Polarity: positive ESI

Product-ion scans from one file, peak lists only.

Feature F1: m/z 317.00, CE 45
299.0910 14
275.0910 2
191.0700 100
179.0340 62
165.0910 17
153.0180 67
151.0750 2
139.0750 1

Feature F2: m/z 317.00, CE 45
299.0910 14
275.0920 2
191.0700 100
179.0340 62
171.0290 1
167.0340 1
165.0910 18
153.0180 67
151.0750 2
139.0750 1

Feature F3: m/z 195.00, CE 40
177.0550 100

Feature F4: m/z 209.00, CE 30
191.0700 100

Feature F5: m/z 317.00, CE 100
170.0210 16
167.0340 24
152.0110 22
149.0600 2
137.0230 2
135.0440 1
134.0360 5
124.0160 100
122.0360 2
117.0330 13
111.0440 4
111.0080 6
107.0490 1
106.0410 3
105.0450 3
105.0330 2
99.0440 2
96.0210 35
95.0490 1
94.0410 3
93.0330 1
91.0540 2
89.0390 43
81.0330 6
79.0180 1
78.0460 6
78.0100 2
68.9970 12

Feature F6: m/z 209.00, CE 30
177.0550 100

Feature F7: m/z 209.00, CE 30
192.1460 6
191.1430 100
191.1310 18
191.0930 7
185.9970 5
181.1450 7
181.1090 5
173.1330 81
167.9870 57
167.1290 9
167.0930 8
166.1340 7
166.1230 9
166.1090 15
165.1140 9
164.0820 12
163.1480 21
163.0980 11
150.1030 13
149.1330 21
147.1170 10
138.1030 6
133.1010 7
131.0860 9
109.1010 6
107.0860 11
95.0860 19
81.0700 11

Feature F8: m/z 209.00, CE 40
191.0700 100

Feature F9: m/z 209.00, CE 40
177.0550 100

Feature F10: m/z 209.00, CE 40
192.1460 6
191.1430 100
191.1310 16
191.0930 6
185.9970 6
181.1450 6
173.1330 78
167.9860 59
167.1290 8
167.0930 7
166.1340 6
166.1230 10
166.1090 13
165.1140 7
164.0820 11
163.1480 22
163.0980 9
153.0910 6
150.1030 11
149.1330 22
147.1170 9
133.1010 6
131.0850 10
109.1010 6
107.0850 12
95.0850 19
93.0700 6
81.0700 11

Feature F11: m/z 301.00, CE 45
286.0480 100

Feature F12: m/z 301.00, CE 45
210.0990 1
165.0390 5
147.0280 3
138.0780 7
138.0690 2
138.0620 2
137.0650 22
137.0600 6
136.0620 100
97.0280 1

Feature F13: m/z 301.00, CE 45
284.1610 27
283.1670 48
283.1300 16
277.8820 54
273.1830 21
260.1630 26
259.8720 93
259.1670 66
259.1310 24
258.1710 33
258.1460 100
258.1350 18
257.1510 50
255.1570 29
255.1360 23
243.1350 24
242.1400 28
218.1400 77
217.1450 22
217.1200 80
216.1240 21
204.1250 18
192.1250 79
177.1140 20
151.0980 26
150.1030 17
112.0870 16
110.0710 24

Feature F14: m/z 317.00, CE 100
163.0750 6
153.0180 100
148.0520 14
147.0440 19
135.0440 7
133.0280 31
132.0570 26
131.0490 7
120.0570 11
119.0490 41
118.0410 17
117.0330 13
115.0540 5
107.0490 12
105.0450 21
105.0330 30
103.0540 14
102.0460 24
97.0280 15
95.0490 14
91.0540 74
90.0460 12
89.0380 23
83.0130 6
79.0540 8
79.0180 8
77.0380 9
68.9970 14

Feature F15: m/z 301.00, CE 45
287.0510 13
286.0480 100
282.0530 2
272.0650 1

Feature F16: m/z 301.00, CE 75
138.0780 4
138.0690 2
138.0630 2
137.0650 19
137.0590 7
137.0460 5
136.0620 100
121.0510 2
120.0390 2
119.0360 9
109.0510 1
97.0280 1
94.0400 4
92.0240 1
77.0220 3

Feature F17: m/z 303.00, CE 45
287.0190 3
286.0430 4
285.0400 10
284.0320 9
280.8680 2
276.0530 1
275.0510 17
274.0480 100
273.0400 11
262.8580 4
260.0320 4
257.0450 2
256.0380 1
247.0560 2
246.0530 8
245.0450 1
231.0290 1
229.0500 2
228.0420 1
218.0580 1
154.0220 2
153.0180 23
121.0280 3

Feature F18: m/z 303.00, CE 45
284.0570 2
273.0880 1
272.9860 16
271.9840 5
264.0820 1
242.9760 11
242.9570 1
241.9730 6
238.0690 1
229.9680 3
228.9650 3
224.9830 10
224.9460 100
223.9800 9
223.9440 64
212.9650 13
211.9630 13
194.9720 4
193.9700 4
181.9520 1
168.9550 1
167.9540 3
150.9510 2

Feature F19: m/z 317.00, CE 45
299.0800 8
298.0760 44
296.0820 2
289.0000 5
284.0550 1
270.9890 32
256.9350 2
253.0860 1
252.1090 2
252.0850 6
248.0770 2
245.0090 2
238.9800 26
238.9380 7
238.9250 2
238.0310 1
181.0330 5
166.9950 8
163.0230 2
145.0120 3
138.0680 2
138.0620 3
137.0650 15
137.0590 4
136.0620 100
122.0810 8
98.0320 2
97.0280 12

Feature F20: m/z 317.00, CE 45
301.0320 2
289.0610 15
288.0590 56
287.0550 5
286.0320 2
285.0300 13
284.0270 100
283.0240 8
257.0360 1
256.0320 12
255.0290 2

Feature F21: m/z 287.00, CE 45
259.0560 14
258.0520 100

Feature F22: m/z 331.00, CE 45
305.1050 1
287.0940 3
223.0270 1
205.0160 100
204.0190 1
179.0000 1
160.9900 3

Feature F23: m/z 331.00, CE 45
308.1020 1
307.1000 4
302.9360 2
290.0920 2
289.8900 2
289.8650 2
289.0890 8
287.1470 1
287.0720 1
284.9260 5
281.0990 1
275.2580 44
275.1110 1
273.1680 5
257.2480 31
247.0390 1
218.9930 2
217.9900 16
213.2210 1
205.0160 17
176.9640 2
169.1950 1
163.1330 100
145.1220 34
111.1170 1
107.0700 24
101.0960 2
99.1170 1

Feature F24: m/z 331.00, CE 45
275.0680 66
273.1680 1
254.9960 1
252.9980 2
231.0780 25
227.0470 11
205.0160 3
181.0260 5
175.0160 100
101.0600 1

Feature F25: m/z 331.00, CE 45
313.8040 1
313.3300 22
313.2180 1
312.3270 100
307.8780 2
295.3200 2
294.3160 4
289.8900 4
289.8670 2
287.0950 1
275.2570 3
275.1110 1
273.1680 5
270.1940 4
268.3010 1
252.9980 1
249.7470 1
205.0160 33
188.1150 11
187.1120 7
163.1330 3
160.9900 1
145.1220 1

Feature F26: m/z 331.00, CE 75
166.9790 94
161.0820 23
157.0060 36
148.0870 25
138.1030 34
136.0870 46
134.0710 42
133.0760 29
132.9580 28
124.0870 23
123.0920 30
122.0710 34
120.0560 26
119.0600 27
116.9630 36
113.9640 33
112.0870 40
111.0920 42
110.0710 100
109.0760 46
108.0560 27
97.0760 33
95.0600 55
94.0650 26
90.9480 53
83.0600 24
82.0650 26
72.9370 34

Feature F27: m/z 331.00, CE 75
315.7580 2
314.0920 2
300.1650 2
281.8230 2
279.2720 3
249.1430 3
227.1530 2
226.1470 2
212.0600 2
205.0440 2
175.0160 100
168.0110 2
157.0060 2
156.0640 2
155.0610 5
129.0700 9
128.0620 9
115.9250 2
105.0450 58
98.9840 14
95.0490 45
91.0540 5
83.0490 16
77.0390 17
73.0420 2
64.0700 2
61.8860 2
50.9350 2

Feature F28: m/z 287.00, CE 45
281.8860 1
269.1500 1
263.8760 28
246.0080 1
245.8650 100
245.1500 1
244.8670 4

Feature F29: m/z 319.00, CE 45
277.8610 2
275.2580 1
257.2480 13
151.0970 100
133.0860 27
107.0700 2
89.0600 7

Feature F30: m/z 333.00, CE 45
309.8710 1
291.8600 3
241.2720 17
240.2690 100
207.0170 1

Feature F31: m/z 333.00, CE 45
315.2680 1
309.8710 3
291.8600 7
289.0940 1
288.0980 1
287.0940 2
257.2470 2
240.2690 3
207.0160 100
206.0190 27
205.0160 32
205.0020 4
189.0060 1
177.0060 1
162.9900 3
160.9900 1
160.9740 2
151.0970 2

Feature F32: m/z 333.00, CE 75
240.2690 3
92.0580 7
91.0540 100

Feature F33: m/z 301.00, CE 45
287.0500 2
286.0470 100

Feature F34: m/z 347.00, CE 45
319.2840 1
303.2890 1
285.2790 14
151.0960 100
133.0860 25
107.0700 1

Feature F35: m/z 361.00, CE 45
316.7970 1
312.0350 1
259.1540 100
213.0760 1
185.0810 48
129.0180 17

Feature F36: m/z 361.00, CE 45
320.0430 1
317.8060 1
316.7970 1
315.1620 1
279.1600 2
276.0530 6
259.1540 100
205.0860 1
185.0810 45
149.0230 4
129.0180 14

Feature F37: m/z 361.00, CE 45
344.6520 2
343.1900 3
335.8440 2
319.9660 3
319.8030 2
315.1570 3
295.0060 3
284.9070 2
268.0460 18
260.0430 4
259.0400 100
258.0420 4
257.8720 2
251.0380 4
250.0350 94
249.2290 2
249.0370 5
242.1740 2
227.2200 2
226.2170 2
224.0790 9
223.0760 42
177.2160 2
174.1920 2
141.0680 2
138.1090 1

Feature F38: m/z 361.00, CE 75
209.8910 1
137.0460 4
136.0620 100
119.0350 14
109.0510 2
94.0400 2
92.0240 1

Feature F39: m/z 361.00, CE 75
326.9950 10
313.0160 8
311.7310 5
296.0120 28
295.0060 100
293.0110 9
285.0910 16
269.0970 20
243.8690 7
224.0790 13
223.0760 67
221.0600 11
194.0730 45
184.9070 6
166.0730 7
165.0700 41
126.9290 5
121.0290 17
111.9700 5
105.0440 9
105.0340 7
102.0460 5
95.0490 10
93.0340 5
93.0290 5
92.0260 47
90.9480 8
77.0380 5

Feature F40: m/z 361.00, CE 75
334.2910 1
326.0920 2
307.0890 1
305.1850 1
278.3420 1
268.3000 1
248.2570 1
246.1390 1
243.8220 1
226.8940 3
224.8990 2
216.9150 1
208.8840 3
206.8880 2
180.8880 1
178.7830 1
178.1530 1
168.0420 1
164.8850 1
162.9710 1
161.0710 1
140.9990 3
108.1000 1
92.0570 5
91.0540 100
81.0700 2
72.9370 1
68.9970 1

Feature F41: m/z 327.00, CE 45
308.9420 1
282.9950 1
280.9740 3
267.0380 2
251.0010 2
249.0280 100
248.9320 2
157.0370 1
157.0320 4

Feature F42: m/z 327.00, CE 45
187.2250 11
186.2210 100
184.2060 5

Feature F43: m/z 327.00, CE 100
314.9290 3
226.0770 9
179.0600 6
170.0670 4
169.0650 10
168.0570 26
155.0600 5
153.0650 12
152.0620 100
151.0540 4
150.0460 8
139.0540 3
127.0540 3
115.0540 4
105.0450 42
98.9840 6
95.0490 21
77.0380 15

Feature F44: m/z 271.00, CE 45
269.0440 3
254.0530 1
253.0490 8
243.0610 14
242.0570 100
153.0180 4
152.0100 2

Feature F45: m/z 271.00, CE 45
253.1630 3
247.0600 3
243.0650 7
242.0570 4
229.0490 16
225.0540 10
214.0870 4
203.0710 5
189.8170 2
163.0390 4
154.0220 3
153.0180 100
149.8900 2
145.0280 13
140.9980 3
125.9080 2
121.0280 5
119.0490 15
100.8910 1
97.0760 2
91.0710 2
78.9060 1
75.9440 2
75.1040 1
74.9190 2

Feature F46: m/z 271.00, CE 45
254.1400 10
253.1190 14
248.2290 15
247.8700 8
247.2370 18
247.2250 34
246.2320 7
244.1550 9
243.1350 13
230.2190 37
230.1380 6
230.0120 10
229.8600 16
229.2250 38
229.2160 100
229.1190 27
228.2220 15
228.1240 16
227.1030 6
225.0790 11
225.0200 5
214.0900 15
202.1090 6
188.0930 9
185.0010 7
175.0980 5
120.0840 12
102.0730 30

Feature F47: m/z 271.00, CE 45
244.0620 2
243.0600 21
242.0570 100
215.0930 1
214.0900 5

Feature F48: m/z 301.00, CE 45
287.0500 2
286.0470 100

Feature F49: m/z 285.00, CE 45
271.0550 6
270.0520 100

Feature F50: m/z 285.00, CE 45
267.1350 4
243.1350 5
242.2480 11
228.2320 20
214.2170 25
200.2010 26
186.1850 22
172.1700 21
158.1540 18
149.1330 6
144.1380 19
135.1170 9
130.1230 25
125.0960 4
121.1010 9
116.1070 52
114.0910 5
111.0800 4
109.1010 7
107.0850 7
103.0950 5
102.0910 100
100.0760 8
97.1010 6
97.0650 3
95.0850 8
93.0700 5
88.0760 60

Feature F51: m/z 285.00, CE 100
270.0480 3
269.0440 33
253.0490 4
242.0570 20
241.0490 4
227.0340 4
213.0550 9
199.0390 4
197.0600 4
186.0670 3
185.0600 4
173.0600 4
171.0440 3
170.0210 8
157.0650 6
153.0180 19
152.0100 13
131.0490 3
124.0150 100
121.0390 5
121.0280 17
118.0410 40
115.0540 3
111.0070 6
96.0200 39
91.0540 3
89.0380 7
68.9970 4
